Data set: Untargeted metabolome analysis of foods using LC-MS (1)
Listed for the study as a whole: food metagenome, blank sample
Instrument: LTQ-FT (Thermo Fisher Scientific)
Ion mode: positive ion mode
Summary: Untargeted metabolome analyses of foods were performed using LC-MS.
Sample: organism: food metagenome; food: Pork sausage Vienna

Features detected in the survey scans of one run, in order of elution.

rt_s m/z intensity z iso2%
950 813.274 4.3e3 - -
953 561.193 1.0e4 - -
953 366.144 5.4e3 - -
957 1170.423 8.2e3 - -
960 673.218 1.1e4 - -
960 1030.280 5.3e3 - -
965 1176.376 1.2e4 - -
965 1155.402 1.1e4 - -
965 285.118 7.1e3 - -
965 392.289 6.9e3 - -
965 615.788 5.9e3 - -
965 1171.408 5.8e3 - -
968 747.086 1.1e4 - -
968 604.155 9.9e3 - -
968 520.712 7.5e3 - -
968 966.134 5.2e3 - -
968 283.263 4.2e3 - -
968 464.250 4.1e3 - -
972 1135.376 1.4e4 - -
976 1127.629 1.1e4 - -
976 447.173 4.5e3 - -
980 249.206 9.4e3 - -
980 1122.338 7.5e3 - -
983 488.168 6.2e3 - -
983 406.132 4.8e3 - -
986 1155.387 1.6e4 - -
986 809.160 5.0e3 - -
989 1176.377 1.6e4 - -
989 529.168 7.2e3 - -
989 562.070 6.9e3 - -
991 442.104 3.3e3 - -
995 519.210 6.0e3 - -
995 491.178 4.8e3 - -
995 595.065 4.7e3 - -
995 928.262 4.4e3 - -
997 685.245 1.1e4 - -
997 227.125 5.5e3 - -
1001 1153.386 6.3e4 1 19
1001 843.089 9.9e3 - -
1001 561.192 8.7e3 - -
1001 976.323 6.4e3 - -
1005 964.824 1.3e4 - -
1005 815.279 6.1e3 - -
1005 1136.384 5.7e3 - -
1011 1175.368 3.2e4 - -
1011 1122.348 8.1e3 - -
1013 591.209 3.6e3 - -
1024 1176.369 1.4e4 1 -
1032 1120.589 8.7e3 - -
1035 392.287 4.8e3 - -
1039 812.266 8.6e3 - -
1039 653.239 6.3e3 - -
1039 928.230 4.0e3 - -
1041 846.302 1.1e4 - -
1041 1316.441 9.9e3 - -
1041 976.329 8.3e3 - -
1047 198.185 8.2e3 - -
1047 1136.366 5.8e3 - -
1047 229.140 2.6e3 - -
1049 653.228 6.6e3 - -
1049 309.203 5.2e3 - -
1054 870.282 8.0e3 - -
1054 847.065 5.2e3 - -
1054 651.228 4.1e3 - -
1054 1010.337 4.0e3 - -
1057 766.208 8.4e3 - -
1057 612.642 7.6e3 - -
1057 1317.437 5.9e3 - -
1061 1122.340 7.1e3 - -
1061 846.075 5.7e3 - -
1061 591.207 3.5e3 - -
1064 1315.436 2.2e4 - -
1064 750.208 1.2e4 - -
1068 585.111 5.1e3 - -
1071 1337.417 7.6e3 - -
1071 748.642 7.4e3 - -
1073 669.236 7.0e3 - -
1076 604.157 6.3e3 - -
1076 595.074 3.2e3 - -
1078 653.235 6.8e3 - -
1078 1297.465 5.1e3 - -
1080 517.715 1.0e4 - -
1083 487.165 2.8e4 - -
1083 145.049 6.5e3 - -
1090 712.167 1.7e4 - -
1090 370.051 1.6e4 - -
1090 853.250 7.7e3 - -
1090 1015.315 7.5e3 - -
1090 1124.102 7.4e3 - -
1090 520.716 6.4e3 - -
1090 771.283 5.3e3 - -
1090 651.221 4.9e3 - -
1090 203.052 4.9e3 - -
1094 695.132 1.6e4 - -
1094 871.278 4.0e3 - -
1094 279.046 3.9e3 - -
1098 325.210 6.8e3 - -
1098 1193.357 6.7e3 - -
1100 766.210 1.0e4 - -
1100 677.022 6.5e3 - -
1100 653.234 5.4e3 - -
1100 815.272 5.4e3 - -
1100 518.836 3.7e3 - -
1102 325.112 1.1e4 - -
1102 287.222 5.2e3 - -
1104 685.246 1.1e4 - -
1104 815.284 6.8e3 - -
1104 1008.361 6.6e3 - -
1104 182.985 4.1e3 - -
1107 993.326 1.1e4 - -
1107 730.242 8.2e3 2 -
1107 263.146 5.4e3 - -
1107 297.082 3.1e3 - -
1111 739.249 1.4e4 2 -
1111 832.277 6.0e3 - -
1113 708.224 1.0e4 - -
1113 1175.365 8.9e3 - -
1113 912.296 7.9e3 2 -
1113 653.227 6.4e3 - -
1115 505.175 1.8e4 - -
1115 820.274 1.8e4 2 -
1115 927.257 1.0e4 - -
1115 1032.327 9.0e3 - -
1115 867.235 6.5e3 - -
1119 901.804 2.3e4 - -
1119 172.169 1.4e4 - -
1132 747.087 8.9e4 - -
1132 519.207 7.7e4 - -
1132 1124.105 7.4e4 - -
1132 677.017 6.6e4 - -
1132 750.201 6.5e4 - -
1132 562.071 6.5e4 - -
1132 612.647 6.3e4 - -
1132 560.756 5.6e4 - -
1132 560.321 5.5e4 - -
1132 520.712 3.7e4 - -
1132 520.462 3.6e4 - -
1135 964.818 6.0e4 - -
1135 959.678 3.7e4 - -
1135 183.084 3.6e4 - -
1135 1120.606 3.5e4 - -
1135 673.219 3.5e4 - -
1139 241.154 8.3e4 - -
1139 517.715 5.3e4 - -
1142 798.320 9.0e4 - -
1142 132.102 4.1e4 - -
1148 589.160 2.3e4 - -
1151 795.235 6.9e4 - -
1151 561.192 2.0e4 - -
1151 227.114 1.2e4 - -
1153 1097.362 9.0e4 1 -
1153 957.292 3.3e4 - -
1153 1125.885 1.4e4 - -
1153 431.054 1.1e4 - -
1153 242.158 1.0e4 - -
1155 578.192 6.5e4 - -
1155 469.096 4.4e4 - -
1155 657.246 4.4e4 - -
1155 544.201 3.9e4 - -
1155 663.246 3.2e4 - -
1155 899.232 2.5e4 - -
1155 613.686 1.1e4 - -
1155 198.185 1.1e4 - -
1158 233.113 2.6e4 - -
1158 490.175 1.4e4 - -
1162 795.238 6.8e4 1 -
1162 311.123 2.1e4 - -
1162 668.232 2.0e4 - -
1165 365.105 6.6e4 - -
1165 829.279 5.6e4 1 -
1165 689.213 4.3e4 - -
1165 360.149 3.3e4 - -
1165 522.202 3.1e4 - -
1165 487.165 2.4e4 - -
1165 991.335 2.3e4 - -
1165 822.246 2.2e4 - -
1165 684.255 2.0e4 - -
1165 652.226 1.6e4 - -
1165 707.219 1.4e4 - -
1165 325.211 4.7e3 - -
1169 294.154 2.7e4 - -
1169 505.173 1.5e4 - -
1169 528.159 1.2e4 - -
1176 416.140 4.5e4 - -
1176 332.097 1.8e4 - -
1179 291.069 5.7e4 - -
1179 1041.340 5.2e4 - -
1179 495.195 3.8e4 - -
1179 937.308 1.7e4 - -
1179 415.155 1.5e4 - -
1179 537.028 1.2e4 - -
1179 270.076 1.1e4 - -
1183 673.214 3.1e4 - -
1183 750.204 3.0e4 - -
1183 478.168 2.5e4 - -
1186 962.240 4.8e4 - -
1186 561.183 4.7e4 - -
1186 673.219 3.3e4 - -
1186 560.317 2.8e4 - -
1186 750.197 2.7e4 - -
1186 675.749 2.7e4 - -
1186 612.645 2.2e4 - -
1186 562.069 2.1e4 - -
1186 846.077 1.9e4 - -
1188 575.123 6.5e4 1 -
1188 517.713 4.6e4 - -
1188 173.128 4.0e4 - -
1188 610.561 1.4e4 - -
1191 132.102 6.0e4 - -
1191 755.243 3.9e4 - -
1193 522.379 3.0e4 - -
1196 633.185 5.8e4 1 -
1196 960.376 4.8e4 1 -
1196 561.191 2.5e4 - -
1202 959.668 1.5e4 - -
1204 1124.114 1.6e4 - -
1207 527.157 5.1e4 - -
1207 851.260 1.9e4 - -
1207 650.219 1.1e4 - -
1211 689.209 3.7e4 1 -
1211 992.335 1.2e4 - -
1215 499.115 1.7e4 - -
1215 308.090 4.4e3 - -
1218 381.078 9.7e3 - -
1218 847.297 8.7e3 - -
1221 365.104 5.4e4 - -
1221 490.175 1.5e4 - -
1221 811.270 1.2e4 - -
1221 528.160 9.5e3 - -
1221 227.113 6.7e3 - -
1223 522.202 3.4e4 - -
1223 652.227 1.7e4 - -
1223 846.302 8.1e3 - -
1226 829.279 5.5e4 - -
1226 649.216 3.5e4 - -
1226 505.175 1.6e4 - -
1226 325.112 8.7e3 - -
1229 991.330 2.4e4 - -
1229 707.219 2.0e4 - -
1229 973.320 7.0e3 - -
1231 667.227 6.6e4 1 -
1231 360.149 3.9e4 - -
1231 603.151 1.4e4 - -
1231 1031.322 1.1e4 - -
1231 441.099 1.1e4 - -
1231 614.740 8.0e3 - -
1231 685.247 7.8e3 1 -
1231 271.188 5.6e3 - -
1233 520.708 6.4e3 - -
1233 227.125 3.3e3 - -
1237 869.271 1.9e4 1 -
1237 814.284 1.1e4 - -
1237 543.132 7.9e3 - -
1237 708.231 6.5e3 - -
1237 603.257 5.2e3 - -
1237 812.280 4.3e3 - -
1242 261.144 3.1e4 - -
1242 830.282 2.0e4 - -
1242 765.203 1.3e4 - -
1242 1153.389 9.3e3 - -
1242 195.087 3.5e3 - -
1247 401.214 6.0e4 1 -
1247 653.233 5.4e3 - -
1250 415.145 8.5e3 - -
1250 993.335 3.9e3 - -
1253 487.165 2.1e4 - -
1253 172.169 1.0e4 - -
1253 523.206 7.8e3 - -
1253 265.085 6.3e3 - -
1256 349.054 1.1e4 - -
1256 287.221 6.1e3 - -
1256 705.179 4.9e3 - -
1256 966.120 4.0e3 - -
1256 501.141 3.5e3 - -
1259 614.735 7.7e3 - -
1259 1120.610 7.3e3 - -
1259 1127.632 6.5e3 - -
1262 1154.412 4.4e3 - -
1264 262.164 5.9e4 1 -
1264 361.153 7.6e3 - -
1264 1013.310 4.8e3 - -
1268 684.254 2.1e4 - -
1268 292.102 1.3e4 - -
1268 964.818 1.0e4 - -
1268 843.091 9.4e3 - -
1268 748.643 6.7e3 - -
1268 522.352 2.3e3 - -
1271 218.138 7.4e3 - -
1271 1122.357 6.5e3 - -
1275 1031.330 8.4e3 - -
1275 927.268 4.8e3 - -
1275 474.214 4.3e3 - -
1277 848.289 3.4e3 - -
1281 189.123 1.0e4 - -
1281 531.237 5.3e3 - -
1284 963.519 3.6e3 - -
1284 686.253 3.4e3 - -
1287 962.240 1.1e4 - -
1287 562.071 5.3e3 - -
1290 388.182 1.8e4 - -
1290 279.100 8.0e3 - -
1290 846.079 5.5e3 - -
1293 257.113 1.5e4 - -
1293 303.144 8.1e3 - -
1293 520.710 5.3e3 - -
1293 278.134 3.0e3 - -
1296 831.291 6.9e3 - -
1298 499.115 1.6e4 - -
1298 691.170 3.6e3 - -
1298 1193.388 2.9e3 - -
1302 669.228 4.6e3 - -
1305 677.019 6.3e3 - -
1305 847.284 5.6e3 - -
1305 748.638 5.4e3 - -
1305 295.130 4.1e3 - -
1312 864.304 3.2e3 - -
1315 814.274 6.0e3 - -
1315 560.754 4.4e3 - -
1318 1120.588 6.2e3 - -
1318 520.714 5.4e3 - -
1318 266.232 4.3e3 - -
1318 268.115 4.1e3 - -
1320 1124.112 6.6e3 - -
1320 280.129 4.9e3 - -
1323 669.241 5.1e3 - -
1326 523.204 5.4e3 - -
1326 633.191 4.1e3 - -
1326 400.158 3.8e3 - -
1332 408.142 2.3e4 - -
1332 427.255 4.8e3 - -
1335 593.193 8.2e3 - -
1335 1031.338 4.2e3 - -
1335 271.188 2.8e3 - -
1339 229.154 6.0e3 - -
1343 962.235 1.2e4 - -
1343 195.087 2.8e3 - -
1346 561.193 8.2e3 - -
1346 1120.605 7.7e3 - -
1346 481.775 4.5e3 - -
1346 262.164 4.3e3 - -
1349 441.244 1.1e4 - -
1349 210.086 5.1e3 - -
1354 367.197 9.9e3 - -
1354 614.742 8.5e3 - -
1357 700.453 5.1e3 - -
1360 446.213 8.5e3 - -
1360 748.639 6.7e3 - -
1360 560.318 5.6e3 - -
1360 278.133 5.1e3 - -
1360 992.331 4.0e3 - -
1363 431.140 4.1e4 1 -
1363 773.257 5.5e3 - -
1363 518.834 3.9e3 - -
1366 423.234 3.5e4 1 -
1366 750.203 9.5e3 - -
1366 1124.114 7.6e3 - -
1366 289.129 6.1e3 - -
1366 283.263 4.7e3 - -
1369 673.217 8.0e3 - -
1372 619.344 1.1e4 - -
1372 145.049 7.1e3 - -
1372 400.156 6.1e3 - -
1372 481.131 5.9e3 - -
1375 269.087 2.8e4 - -
1375 285.082 7.2e3 - -
1375 633.182 5.9e3 - -
1378 408.143 3.3e4 - -
1378 517.713 1.0e4 - -
1378 392.286 7.8e3 - -
1378 959.664 6.7e3 - -
1382 614.737 8.7e3 - -
1382 269.113 5.3e3 - -
1386 677.021 8.8e3 - -
1389 578.253 1.1e4 - -
1389 366.110 1.0e4 - -
1389 537.172 5.5e3 - -
1399 675.746 9.4e3 - -
1399 839.163 4.4e3 - -
1403 296.124 5.0e3 - -
1403 182.985 2.2e3 - -
1406 424.137 4.5e4 1 -
1406 277.129 3.2e4 - -
1406 519.211 1.1e4 - -
1406 253.118 1.1e4 - -
1406 1120.603 8.2e3 - -
1412 215.139 8.7e3 - -
1416 384.114 6.1e3 - -
1416 560.759 5.2e3 - -
1423 518.835 5.2e3 - -
1432 378.132 9.6e3 - -
1432 751.770 3.8e3 - -
1432 456.254 3.6e3 - -
1436 217.154 2.5e4 - -
1436 206.048 2.3e4 - -
1436 747.082 8.7e3 - -
1441 751.258 1.9e4 - -
1441 294.144 1.1e4 - -
1445 328.139 3.3e3 - -
1449 279.158 4.2e3 - -
1453 247.129 1.7e4 - -
